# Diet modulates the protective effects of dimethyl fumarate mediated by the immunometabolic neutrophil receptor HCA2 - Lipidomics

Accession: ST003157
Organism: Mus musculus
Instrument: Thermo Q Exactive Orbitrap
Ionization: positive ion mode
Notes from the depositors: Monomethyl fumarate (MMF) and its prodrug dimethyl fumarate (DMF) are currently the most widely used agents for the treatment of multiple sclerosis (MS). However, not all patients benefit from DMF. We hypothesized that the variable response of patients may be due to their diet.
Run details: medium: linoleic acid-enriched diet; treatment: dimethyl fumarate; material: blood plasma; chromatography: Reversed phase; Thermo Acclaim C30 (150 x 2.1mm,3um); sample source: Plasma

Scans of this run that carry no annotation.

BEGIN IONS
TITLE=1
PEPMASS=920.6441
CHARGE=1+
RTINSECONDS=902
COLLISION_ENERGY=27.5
80.9269 159
85.0458 208
86.0968 289
91.9512 775
92.0832 174
146.9828 548
151.1327 176
180.9823 200
187.0572 182
206.8900 177
249.2803 180
399.9547 235
408.7492 191
637.6276 197
652.6002 999
655.5659 306
776.5926 728
835.6683 282
884.3657 224
906.1510 213
END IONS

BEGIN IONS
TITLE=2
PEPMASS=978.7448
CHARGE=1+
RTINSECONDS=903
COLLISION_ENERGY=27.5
91.9527 805
108.9489 144
121.1016 159
127.9877 147
146.9818 158
248.7477 151
282.2793 264
296.8452 172
300.2912 344
550.3867 166
636.6307 999
766.1109 183
END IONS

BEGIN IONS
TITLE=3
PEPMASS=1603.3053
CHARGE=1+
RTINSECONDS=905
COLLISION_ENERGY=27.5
124.9995 38
184.0738 999
185.0772 42
652.6007 22
750.5892 32
END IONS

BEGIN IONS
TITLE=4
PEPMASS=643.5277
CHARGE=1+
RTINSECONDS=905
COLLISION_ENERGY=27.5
56.0585 73
57.0339 171
57.0703 289
71.0858 251
73.0395 98
85.1014 220
91.9485 213
331.1296 84
355.1391 99
518.5057 99
534.3116 102
643.5200 999
END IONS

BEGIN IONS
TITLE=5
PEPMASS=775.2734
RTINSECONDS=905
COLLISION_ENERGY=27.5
86.0967 33
91.9542 24
167.0561 27
184.0739 999
185.0777 66
225.0437 33
226.0431 23
239.0960 51
240.0962 26
241.0927 21
299.0616 21
END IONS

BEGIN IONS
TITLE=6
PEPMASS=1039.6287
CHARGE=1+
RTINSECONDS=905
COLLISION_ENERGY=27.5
86.0966 164
91.9506 999
204.2477 116
312.7581 131
506.8360 140
652.6017 819
674.4557 139
776.5930 656
835.6709 247
905.3635 150
934.3586 158
END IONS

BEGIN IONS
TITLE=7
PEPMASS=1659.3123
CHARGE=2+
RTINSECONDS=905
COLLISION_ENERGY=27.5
262.9101 246
375.9362 234
599.2416 346
626.1317 334
626.5834 507
652.6069 305
750.5831 999
751.5872 540
776.5974 607
809.6561 504
810.6494 566
816.7602 344
835.6700 706
1105.3217 342
2220.7612 370
END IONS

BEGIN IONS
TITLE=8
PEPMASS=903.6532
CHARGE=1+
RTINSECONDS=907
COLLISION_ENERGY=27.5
71.0733 24
86.0968 244
91.9482 100
91.9548 77
96.9323 24
107.9737 23
131.0958 23
146.9822 124
184.0741 114
340.2823 21
393.4093 23
612.6118 44
652.6029 999
776.5946 661
835.6677 146
END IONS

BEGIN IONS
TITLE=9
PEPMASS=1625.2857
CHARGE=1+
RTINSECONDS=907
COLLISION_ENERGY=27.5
146.9821 265
184.0734 84
247.2709 38
309.1112 38
519.7015 47
525.4595 46
536.6996 43
626.5861 999
627.5927 157
628.5927 72
652.6004 281
653.6002 198
654.6133 124
655.5638 242
750.5780 711
751.5846 133
752.5889 108
753.5674 40
776.5967 202
777.5980 142
778.6038 77
779.5706 121
809.6479 277
810.6571 67
835.6632 87
836.6782 70
838.6373 191
1422.5868 53
END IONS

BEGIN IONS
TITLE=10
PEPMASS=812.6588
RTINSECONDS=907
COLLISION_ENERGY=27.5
57.0703 22
85.1013 21
86.0967 321
91.9535 23
95.0858 25
109.1015 20
146.9822 857
184.0739 999
469.2728 39
607.5663 182
627.5884 42
628.5932 58
629.5505 209
753.5556 78
END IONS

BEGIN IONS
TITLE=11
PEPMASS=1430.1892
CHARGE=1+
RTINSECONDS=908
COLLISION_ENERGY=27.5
113.0627 119
146.9821 367
162.8334 113
467.9659 140
626.5855 999
627.5925 969
723.4110 134
750.5802 959
751.5848 858
809.6515 193
810.6463 326
1316.1835 166
END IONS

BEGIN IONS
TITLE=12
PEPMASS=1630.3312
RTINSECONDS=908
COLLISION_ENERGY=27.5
146.9813 38
184.0740 999
184.1192 57
185.0767 67
216.4935 50
236.1123 53
347.0353 64
403.2155 58
462.6611 55
485.6857 77
609.8001 67
626.5915 176
750.5851 129
809.6538 100
1515.5430 80
1622.1244 80
END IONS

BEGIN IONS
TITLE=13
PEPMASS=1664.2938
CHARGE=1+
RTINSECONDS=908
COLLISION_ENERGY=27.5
128.5862 55
130.4025 64
146.9819 80
184.0742 80
198.1519 78
612.7053 106
626.5862 871
682.8636 124
750.5798 999
809.6544 380
1559.1964 134
END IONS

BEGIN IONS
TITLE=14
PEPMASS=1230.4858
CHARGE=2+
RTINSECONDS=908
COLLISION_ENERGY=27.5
189.7301 99
555.1100 125
626.5905 719
627.5948 242
652.6024 999
653.6079 661
721.0549 160
750.5794 951
751.5901 435
776.5964 853
777.5984 490
809.6555 497
810.6586 182
835.6712 292
838.6307 170
END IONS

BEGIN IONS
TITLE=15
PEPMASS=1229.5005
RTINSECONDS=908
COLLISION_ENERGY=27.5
86.0967 319
91.9523 999
104.0172 105
109.0754 118
146.9827 253
165.2155 135
264.7913 128
354.3012 127
441.7850 121
586.7516 142
626.5842 473
652.6013 935
653.6090 161
750.5718 326
776.5876 412
777.5987 232
835.6628 175
1098.6503 156
1122.4009 158
END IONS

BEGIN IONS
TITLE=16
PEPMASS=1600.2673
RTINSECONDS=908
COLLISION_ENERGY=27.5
114.6069 21
124.9997 25
146.9818 70
184.0739 999
198.0904 20
200.0495 20
268.9552 21
596.6285 25
626.5834 220
627.5898 130
628.5984 45
750.5768 172
751.5807 134
752.5880 56
810.6564 67
830.7644 32
1163.6882 31
1203.8782 35
END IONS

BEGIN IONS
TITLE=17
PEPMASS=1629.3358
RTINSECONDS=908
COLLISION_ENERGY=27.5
145.0520 39
146.9822 120
184.0739 999
245.9740 46
257.1767 47
341.6978 56
380.3856 56
386.2674 49
626.5868 145
627.5987 86
723.9249 62
750.5831 132
789.7311 73
809.1848 73
809.6558 80
1252.4310 75
END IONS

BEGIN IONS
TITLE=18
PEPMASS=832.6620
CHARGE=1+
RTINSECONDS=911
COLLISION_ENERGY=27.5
91.9528 9
184.0745 15
282.2810 6
649.5198 5
652.6188 10
832.6661 999
END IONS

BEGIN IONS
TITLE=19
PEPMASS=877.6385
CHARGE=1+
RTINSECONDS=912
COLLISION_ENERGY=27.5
86.0967 254
91.9517 54
146.9821 182
184.0739 274
185.0771 46
586.5933 23
604.6059 28
626.5868 999
750.5797 657
809.6547 167
END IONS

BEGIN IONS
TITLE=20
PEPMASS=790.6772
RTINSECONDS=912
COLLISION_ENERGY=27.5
86.0967 38
184.0741 999
185.0775 59
186.0784 30
END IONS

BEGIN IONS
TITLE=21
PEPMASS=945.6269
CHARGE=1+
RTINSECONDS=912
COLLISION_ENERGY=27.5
86.0967 261
91.9530 211
108.9154 55
131.0695 64
146.9825 132
503.4165 77
555.3921 70
626.5862 999
668.7578 69
750.5827 635
809.6471 216
859.5854 72
902.6844 71
922.8942 90
END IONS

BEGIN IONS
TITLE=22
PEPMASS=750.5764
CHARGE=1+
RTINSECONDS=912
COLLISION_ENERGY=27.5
91.9494 262
135.8741 85
146.9824 300
184.0742 276
185.0771 103
219.0621 84
230.0944 78
407.0923 70
437.8914 90
626.5871 999
750.5779 131
END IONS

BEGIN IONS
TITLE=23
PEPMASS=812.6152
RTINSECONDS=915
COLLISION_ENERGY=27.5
86.0967 168
91.9539 25
97.1014 24
146.9822 380
184.0739 999
253.2731 20
264.2696 259
265.2726 181
266.2764 72
283.2835 28
607.5662 86
627.5856 24
628.5927 24
629.5504 91
753.5579 39
END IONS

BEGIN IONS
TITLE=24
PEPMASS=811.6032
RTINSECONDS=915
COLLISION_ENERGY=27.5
86.0968 143
87.0998 26
91.9527 69
146.9824 163
184.0739 288
252.2707 83
253.2722 25
264.2695 999
265.2725 552
282.2788 128
283.2843 78
601.6076 20
613.6085 22
626.5820 30
627.5944 95
628.5955 339
631.6259 25
751.5831 26
752.5831 117
END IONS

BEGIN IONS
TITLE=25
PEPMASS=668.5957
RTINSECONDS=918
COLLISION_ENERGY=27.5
54.9236 20
91.9532 88
125.0500 29
146.1605 26
312.3419 29
512.7714 29
584.4953 30
668.5980 999
END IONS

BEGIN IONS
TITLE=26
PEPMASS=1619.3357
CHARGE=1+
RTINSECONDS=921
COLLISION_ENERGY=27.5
114.4923 55
114.5253 62
143.8762 60
146.9818 208
164.1280 72
168.9037 79
179.3039 70
264.2693 412
558.2552 107
597.7051 101
626.5867 999
627.5959 489
652.6013 119
750.5871 640
751.5795 380
809.6405 212
810.6552 206
949.7712 136
1127.9438 116
1221.3340 116
END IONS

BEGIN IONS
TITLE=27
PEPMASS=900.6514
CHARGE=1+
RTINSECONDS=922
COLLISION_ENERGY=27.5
65.8895 109
91.9488 295
97.0490 118
216.0427 144
226.1360 159
227.9813 139
432.0753 142
535.7307 143
604.4033 171
809.5504 152
830.7330 160
832.6669 999
END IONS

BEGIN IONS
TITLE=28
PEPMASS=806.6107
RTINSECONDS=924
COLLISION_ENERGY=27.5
91.9525 334
146.9827 160
184.0741 999
322.3495 190
387.2911 736
420.3250 233
626.5912 198
END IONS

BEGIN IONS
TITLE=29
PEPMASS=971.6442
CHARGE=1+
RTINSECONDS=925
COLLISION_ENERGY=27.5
77.9063 147
91.9520 546
97.0362 153
146.9837 157
219.1779 199
537.7844 164
652.6011 999
697.4257 176
776.5885 640
END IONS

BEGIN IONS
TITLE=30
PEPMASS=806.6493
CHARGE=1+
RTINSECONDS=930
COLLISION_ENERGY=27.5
91.9530 16
184.0738 27
387.2926 18
430.8228 5
806.6505 999
END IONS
